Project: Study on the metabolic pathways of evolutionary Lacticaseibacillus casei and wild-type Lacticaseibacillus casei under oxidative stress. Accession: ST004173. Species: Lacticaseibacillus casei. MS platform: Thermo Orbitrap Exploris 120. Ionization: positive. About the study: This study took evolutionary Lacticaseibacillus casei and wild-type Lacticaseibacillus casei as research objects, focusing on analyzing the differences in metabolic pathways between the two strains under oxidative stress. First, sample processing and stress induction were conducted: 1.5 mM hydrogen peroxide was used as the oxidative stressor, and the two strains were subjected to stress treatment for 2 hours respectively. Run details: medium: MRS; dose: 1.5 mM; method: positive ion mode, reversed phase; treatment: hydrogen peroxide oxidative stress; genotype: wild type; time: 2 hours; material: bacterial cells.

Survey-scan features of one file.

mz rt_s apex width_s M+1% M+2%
407.0445 57 2.5e6 2 - -
288.2030 57 2.5e6 2 - -
187.6235 57 2.5e6 1 - -
176.0554 57 2.3e6 1 - -
166.1207 57 2.3e6 2 - -
358.1719 57 2.2e6 2 - -
260.1240 57 2.2e6 3 - -
188.1158 57 2.2e6 2 - -
189.0870 57 2.2e6 2 - -
310.1506 57 2.2e6 2 55 -
277.6560 57 2.0e6 2 - -
493.1775 57 2.0e6 2 - -
415.1935 57 2.0e6 2 - -
380.1662 57 1.9e6 2 - -
246.1449 57 1.1e7 2 13 -
244.1291 57 1.1e7 2 - -
274.0922 57 8.5e6 2 14 -
303.1664 57 8.4e6 2 10 -
259.1289 57 6.7e6 2 - -
310.1764 57 6.2e6 2 17 -
159.1128 57 5.5e6 2 17 -
230.1863 57 5.3e6 2 - -
430.1933 57 5.1e6 2 21 -
245.1132 57 5.0e6 4 - -
227.1026 57 4.8e6 4 - -
334.1609 57 4.7e6 2 - -
317.2185 57 4.5e6 2 - -
277.0853 57 4.0e6 2 - -
242.1500 57 3.8e6 2 - -
291.4789 57 3.6e6 2 65 -
139.0026 57 3.4e6 2 - -
436.7149 57 3.2e6 2 40 -
347.2291 57 3.2e6 2 - -
276.1557 57 3.2e6 2 - -
251.1139 57 3.2e6 1 - -
260.1969 57 3.0e6 2 - -
397.2201 57 2.6e6 2 - -
308.0213 57 2.5e6 2 - -
178.6000 57 2.3e6 2 - -
233.1034 57 2.3e6 3 - -
183.0766 57 2.2e6 2 - -
333.1776 57 2.1e6 2 - -
631.0083 57 2.1e6 2 - -
190.1075 57 2.0e6 2 - -
198.0761 57 1.9e6 2 - -
317.1819 57 1.9e6 2 - -
435.1722 57 1.9e6 2 - -
345.1407 57 1.9e6 2 - -
385.0611 57 1.9e6 1 - -
186.1181 57 1.9e6 3 - -
204.0867 57 1.9e6 13 - -
217.1183 58 1.2e7 4 9 -
287.9802 58 1.2e7 3 9 16
521.2210 58 3.7e6 2 26 -
376.1830 58 3.1e6 3 - -
255.4610 58 2.9e6 2 39 -
263.6527 58 2.4e6 3 - -
216.1231 58 2.4e6 3 - -
300.1193 58 2.4e6 2 - -
442.9762 58 2.3e6 2 - -
356.6906 58 2.8e6 3 41 -
337.1607 58 2.8e6 3 - -
335.9776 58 2.2e6 3 - -
309.6583 58 2.2e6 1 - -
158.0925 58 1.4e7 2 6 7
476.1989 58 7.7e6 2 21 -
153.0408 58 6.5e6 2 - -
242.9826 58 4.2e6 7 - -
269.1609 58 3.6e6 3 - -
74.0237 58 2.8e6 3 - -
322.0771 58 2.3e6 2 - -
472.2155 58 2.1e6 2 - -
230.1136 59 4.1e6 2 - -
233.1496 59 3.8e6 3 - -
338.1826 59 2.9e6 3 - -
568.0234 59 2.2e6 1 - -
236.1159 59 2.1e6 2 - -
375.9963 59 5.7e6 2 18 16
538.1817 59 2.5e6 2 27 -
285.6534 59 1.1e7 3 6 -
361.1720 59 1.0e7 2 14 -
136.0757 59 8.8e6 3 8 -
505.0389 59 4.5e6 2 21 21
427.7094 59 3.9e6 2 46 -
256.6450 59 3.7e6 2 - -
330.9985 59 3.2e6 2 - -
633.0739 59 3.1e6 1 31 -
303.1454 59 3.1e6 2 - -
232.1404 59 2.0e6 2 - -
166.0581 59 1.9e6 3 - -
219.1339 60 1.2e7 2 12 -
229.9747 60 6.9e6 3 - -
271.0012 60 5.5e6 3 11 8
104.0706 60 5.4e6 9 - -
313.0119 60 5.3e6 2 13 38
294.1813 60 5.1e6 2 15 -
442.0544 60 4.8e6 1 20 24
282.1185 60 4.4e6 3 12 -
329.1821 60 2.5e6 2 - -
224.9957 60 2.2e6 3 - -
359.1562 60 2.0e6 8 26 -
113.0346 60 9.8e6 1 5 8
133.5148 60 4.8e6 3 - -
147.5943 60 4.0e6 2 - -
74.0965 60 3.8e6 2 - -
289.1396 60 3.5e6 2 - -
359.0174 60 3.1e6 2 - -
558.2521 60 2.9e6 2 - -
258.1448 60 2.6e6 2 - -
275.1714 60 7.4e6 2 14 -
180.1363 60 2.6e6 2 - -
213.1234 60 1.3e7 7 12 -
486.2311 60 5.5e6 3 26 -
331.6626 60 3.0e6 3 46 -
249.1452 60 2.5e6 3 27 -
245.0769 61 9.0e6 2 12 -
216.0980 61 2.0e6 2 - -
113.0346 61 1.2e7 1 - -
331.1979 61 4.1e6 2 16 -
118.0500 61 2.6e6 2 - -
314.0920 61 2.2e6 2 - -
322.1434 61 5.1e6 3 12 -
283.1291 61 3.3e6 2 17 -
375.2236 61 2.2e6 2 - -
408.1981 61 2.0e6 6 - -
237.1347 62 9.6e6 2 12 -
297.1084 62 7.0e6 2 15 -
326.1238 62 4.5e6 3 20 -
173.1160 62 6.8e6 2 13 -
414.1980 62 4.7e6 3 - -
188.1157 62 3.7e6 2 - -
195.1234 62 3.4e6 4 17 -
389.2396 62 2.8e6 2 - -
345.2248 62 2.7e6 2 17 -
216.6263 62 2.0e6 6 - -
98.5121 62 7.5e6 4 - -
212.1031 62 4.9e6 2 12 -
491.2102 62 4.3e6 2 20 -
501.2308 62 4.1e6 3 25 -
231.6315 62 2.3e6 4 - -
485.3085 62 2.0e6 2 31 -
348.0707 63 1.4e7 3 12 -
472.2042 63 8.9e6 2 24 -
262.1399 63 7.3e6 2 10 -
491.7572 63 3.7e6 2 - -
107.5994 63 3.0e6 2 - -
306.6685 63 2.0e6 2 - -
345.1770 63 9.1e6 2 9 -
328.1739 63 7.0e6 2 48 -
289.1509 63 5.3e6 2 - -
526.2626 63 5.0e6 2 24 -
269.1610 63 4.8e6 2 10 -
405.1983 63 4.3e6 2 20 -
190.0711 63 2.8e6 2 - -
159.1129 63 2.5e6 3 - -
180.1363 63 2.2e6 2 - -
188.1212 63 2.8e6 2 - -
252.1324 63 2.6e6 2 - -
362.1561 63 2.0e6 2 - -
462.2200 63 2.0e6 2 - -
236.1499 64 1.4e7 3 22 -
171.1129 64 3.7e6 2 - -
362.0862 64 3.4e6 2 - -
200.1030 64 2.5e6 3 - -
261.0904 64 2.3e6 2 - -
519.2050 64 1.9e6 2 - -
304.1505 64 1.4e7 2 12 -
303.1666 64 7.1e6 3 14 -
451.7114 64 6.2e6 2 42 -
471.2929 64 5.1e6 2 26 -
183.0785 64 4.9e6 2 - -
517.2255 64 3.1e6 4 24 -
442.1646 64 2.1e6 2 - -
381.1873 64 2.0e6 4 31 -
147.0441 64 6.7e6 2 - -
558.7498 64 5.0e6 2 67 -
119.0491 64 4.9e6 1 - -
554.3046 64 4.3e6 2 29 -
542.1862 64 3.3e6 3 - -
375.1878 64 3.1e6 3 - -
424.1715 64 2.8e6 2 - -
447.2202 64 2.8e6 2 - -
439.1824 64 2.6e6 1 - -
184.6180 64 2.4e6 2 - -
180.1239 64 1.9e6 2 - -
574.2470 64 1.3e7 2 26 8
123.0441 64 1.0e7 2 10 -
334.1610 64 5.5e6 2 16 -
412.1715 64 5.2e6 2 20 -
363.1553 64 2.2e6 1 - -
689.2739 65 6.7e6 3 34 -
315.6552 65 5.7e6 2 31 -
268.1041 65 5.3e6 2 - -
102.1026 65 2.6e6 2 - -
357.1882 65 2.3e6 2 - -
317.4945 65 2.2e6 2 47 -
450.1623 65 2.0e6 2 - -
391.5267 65 1.9e6 3 84 -
361.1720 65 4.4e6 2 - -
194.1390 65 4.1e6 3 - -
161.5974 65 3.9e6 2 - -
231.0977 65 3.6e6 3 - -
417.2458 65 2.8e6 2 - -
398.2036 65 2.6e6 2 - -
322.1875 65 2.5e6 2 - -
230.1024 65 2.4e6 2 - -
429.2088 65 2.3e6 3 25 28
252.0728 65 2.3e6 2 - -
331.2341 65 2.3e6 2 - -
372.1879 65 1.3e7 4 15 -
306.1662 65 9.1e6 2 20 -
440.1665 65 8.3e6 2 22 -
201.6266 65 4.5e6 2 - -
286.1511 65 4.0e6 2 - -
489.2309 65 3.2e6 2 21 -
333.1772 65 2.8e6 3 - -
258.1447 65 2.2e6 4 - -
242.1863 65 2.1e6 2 - -
98.5120 65 8.4e6 2 - -
232.1292 65 8.1e6 3 12 -
300.1444 65 5.5e6 2 - -
345.2247 65 5.1e6 2 18 21
176.0919 65 4.4e6 2 - -
288.2031 65 4.3e6 2 - -
542.2572 65 4.0e6 3 25 -
270.1926 65 2.3e6 2 - -
422.2136 65 2.2e6 3 - -
278.6641 65 2.1e6 3 - -
131.1179 65 2.1e6 2 - -
310.1497 65 2.0e6 2 - -
515.2457 65 1.9e6 2 - -
259.0925 66 1.3e7 2 11 -
318.1662 66 9.2e6 2 10 -
289.1510 66 4.3e6 2 - -
388.2075 66 4.0e6 2 - -
320.1821 66 3.9e6 2 - -
327.1664 66 3.9e6 3 - -
279.1373 66 3.7e6 2 - -
111.0203 66 3.3e6 6 - -
90.5070 66 3.0e6 6 - -
329.1819 66 2.7e6 2 32 -
317.2186 66 2.7e6 2 - -
180.1363 66 2.6e6 2 - -
577.2467 66 1.2e7 2 24 -
402.1986 66 8.7e6 3 19 -
364.0655 66 7.4e6 3 13 -
428.2617 66 7.1e6 2 23 -
209.1282 66 6.9e6 2 - -
299.1716 66 6.4e6 2 31 -
270.1561 66 6.4e6 2 - -
348.1768 66 5.1e6 2 - -
334.6776 66 4.5e6 2 32 -
329.1935 66 4.3e6 2 - -
181.1261 66 2.6e6 2 - -
646.2685 66 2.4e6 2 26 -
351.1764 66 2.2e6 2 - -
187.6235 66 1.9e6 3 - -
290.1712 66 7.6e6 2 15 -
171.0764 66 6.2e6 2 - -
202.6232 66 4.9e6 3 - -
388.1830 66 3.5e6 2 17 -
130.6022 66 2.4e6 2 - -
376.1711 66 2.3e6 1 - -
338.1379 66 2.2e6 2 - -
345.2133 66 2.1e6 1 - -
243.0976 67 1.2e7 2 13 -
345.1770 67 7.4e6 3 13 -
311.1239 67 6.1e6 2 - -
107.5994 67 5.5e6 2 - -
357.1769 67 4.9e6 2 21 -
225.0870 67 2.1e6 2 - -
276.1553 67 9.8e6 4 11 -
422.2499 67 5.4e6 3 26 -
143.0814 67 3.2e6 3 - -
374.1922 67 2.4e6 2 - -
390.1872 67 2.2e6 1 - -
414.1984 67 8.0e6 3 22 -
434.7173 67 4.1e6 3 52 -
209.6366 67 3.6e6 3 - -
152.0567 67 1.5e7 2 - -
129.1023 67 9.8e6 2 9 -
406.2066 67 7.2e6 3 46 -
87.0935 67 2.8e6 2 - -
304.1867 67 2.1e6 2 - -
641.3367 68 7.6e6 2 32 -
552.1799 68 6.2e6 2 31 -
400.1826 68 6.0e6 2 18 -
406.1720 68 6.0e6 2 29 -
355.1976 68 3.1e6 2 - -
479.2225 68 2.2e6 2 - -
561.2522 68 2.0e6 3 - -
537.1690 68 1.4e7 2 27 -
272.1604 68 7.0e6 3 22 -
443.1884 68 4.7e6 2 29 -
495.2663 68 2.7e6 2 - -
389.2026 68 2.2e6 2 - -
450.7123 68 2.0e6 2 46 -
337.1606 68 3.5e6 4 - -
487.2145 68 1.9e6 5 - -
248.1369 69 5.1e6 2 23 -
213.9798 69 3.0e6 2 - -
215.1026 69 2.6e6 2 - -
359.1708 69 3.5e6 2 45 -
201.6265 69 2.4e6 2 - -
258.1088 69 1.9e6 2 - -
607.7737 69 4.0e6 2 63 -
320.1817 69 3.2e6 2 - -
544.2370 69 1.9e6 4 - -
347.1926 69 7.6e6 2 14 -
317.1820 69 5.4e6 2 18 -
288.2030 69 4.5e6 2 12 -
157.0972 69 4.4e6 4 - -
132.0657 69 4.0e6 2 - -
562.2349 69 2.3e6 3 - -
161.1032 69 2.1e6 2 - -
201.0870 70 1.3e7 2 7 -
90.0550 70 7.6e6 3 - -
286.1510 70 4.6e6 2 - -
219.1107 70 4.1e6 2 25 -
361.1719 70 3.7e6 2 - -
111.0202 70 3.5e6 2 - -
228.1162 70 3.1e6 2 - -
98.9842 70 2.8e6 2 - -
408.2342 70 2.1e6 2 - -
253.1184 70 2.0e6 2 - -
260.1605 70 1.1e7 2 13 -
98.5120 70 1.0e7 3 - -
264.6606 70 9.1e6 2 29 -
110.0200 70 8.2e6 2 - -
159.1128 70 7.7e6 1 16 -
290.1711 70 5.3e6 2 - -
317.2185 70 3.9e6 2 - -
392.2034 70 3.8e6 2 33 -
364.1616 70 3.5e6 3 26 -
90.5070 70 3.0e6 2 - -
188.1156 70 2.6e6 2 - -
687.2944 70 2.5e6 3 28 -
183.6104 70 2.1e6 3 - -
303.1664 70 1.4e7 2 12 -
264.1442 70 2.3e6 3 - -
258.1335 70 2.2e6 3 30 -
290.1347 70 1.9e6 5 - -
230.1135 71 9.0e6 3 - -
374.6898 71 5.0e6 3 - -
332.1816 71 4.7e6 2 - -
343.1977 71 4.4e6 2 - -
456.2073 71 2.8e6 6 - -
682.3635 71 2.8e6 3 - -
528.3140 71 2.7e6 3 35 -
386.2035 71 2.0e6 2 - -
447.2027 71 2.2e6 3 - -
448.2101 72 4.5e6 2 - -
190.1074 72 3.8e6 3 - -
87.0935 72 3.7e6 2 - -
578.2975 72 2.8e6 2 44 -
292.1655 72 3.9e6 4 - -
312.1205 72 3.2e6 3 - -
232.0266 72 2.4e6 3 - -
204.0867 72 1.9e6 3 - -
416.2141 72 1.9e6 3 - -
358.6824 72 1.9e6 5 - -
301.1296 73 3.3e6 3 22 -
389.2030 73 3.1e6 3 22 -
487.2511 73 3.9e6 2 17 -
228.1706 74 9.0e6 3 11 -
199.1077 74 5.0e6 3 13 -
361.1719 74 8.9e6 3 15 -
306.1661 74 3.8e6 3 13 -
333.1768 74 2.8e6 4 - -
342.1766 74 2.7e6 3 12 29
232.1291 74 6.1e6 3 10 21
233.1132 74 5.2e6 3 14 -
250.1530 74 3.3e6 3 23 -
127.0502 75 2.6e6 3 - -
387.6909 75 1.9e6 3 - -
313.1745 75 1.1e7 3 33 -
205.1183 75 3.7e6 3 14 -
230.1135 75 1.4e7 3 9 2
90.0550 75 4.6e6 30 - -
98.9842 75 2.8e6 17 - -
320.1454 75 2.5e6 3 - -
219.1339 75 2.3e6 3 - -
100.0757 76 1.5e7 2 - -
615.2737 76 2.1e6 4 28 -
290.1711 76 6.0e6 3 16 -
383.2040 76 4.9e6 3 - -
110.0200 77 8.7e6 4 - -
173.1284 77 2.8e6 3 22 -
348.1767 77 2.6e6 3 - -
573.2516 77 4.9e6 4 31 -
345.2498 77 4.2e6 3 20 -
146.0812 77 4.2e6 3 - -
347.1927 77 3.5e6 3 20 -
262.1398 77 3.1e6 3 - -
222.6444 77 2.4e6 3 19 -
212.1030 78 1.0e7 4 10 -
473.7150 78 7.6e6 4 - -
246.2064 78 5.0e6 3 - -
542.2570 78 2.9e6 5 - -
487.2150 78 2.8e6 7 23 -
